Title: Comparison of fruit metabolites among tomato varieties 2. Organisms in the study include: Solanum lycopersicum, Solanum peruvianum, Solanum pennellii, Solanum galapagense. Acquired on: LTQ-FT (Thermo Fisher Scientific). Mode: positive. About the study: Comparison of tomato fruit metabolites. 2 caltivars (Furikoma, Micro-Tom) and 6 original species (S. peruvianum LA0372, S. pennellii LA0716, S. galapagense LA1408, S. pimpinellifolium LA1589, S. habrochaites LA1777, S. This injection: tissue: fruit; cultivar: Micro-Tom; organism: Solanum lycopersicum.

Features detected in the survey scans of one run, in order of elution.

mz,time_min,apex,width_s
1253.536,52.02,1.3e4,30
469.348,52.02,8.3e3,31
611.277,52.02,6.8e3,39
379.043,52.02,5.4e3,21
541.617,52.05,9.2e3,36
311.996,52.05,9.1e3,14
513.396,52.08,1.4e4,38
382.030,52.08,1.3e4,18
540.629,52.08,5.2e3,14
570.828,52.11,6.9e3,11
541.274,52.11,6.7e3,19
1139.661,52.20,6.9e4,655
309.997,52.20,2.0e4,12
1139.616,52.20,1.2e4,25
539.609,52.23,1.4e4,14
553.597,52.23,1.3e4,25
609.239,52.23,7.3e3,31
428.353,52.25,3.7e4,46
1103.708,52.25,1.3e4,20
378.039,52.34,4.9e4,42
381.037,52.34,2.8e4,41
308.001,52.37,3.0e4,45
377.038,52.37,1.5e4,134
539.619,52.37,1.4e4,57
540.604,52.37,1.3e4,45
429.357,52.37,1.2e4,24
476.338,52.37,1.1e4,37
541.274,52.37,6.5e3,7
960.666,52.40,1.6e4,27
1036.632,52.40,1.3e4,41
359.741,52.46,1.2e4,24
359.747,52.46,1.1e4,70
309.998,52.49,2.7e4,15
1123.719,52.49,1.0e4,27
470.358,52.52,1.2e4,22
455.372,52.52,1.0e4,13
359.752,52.52,1.0e4,22
380.043,52.52,9.2e3,33
539.604,52.52,9.2e3,25
378.020,52.52,7.9e3,38
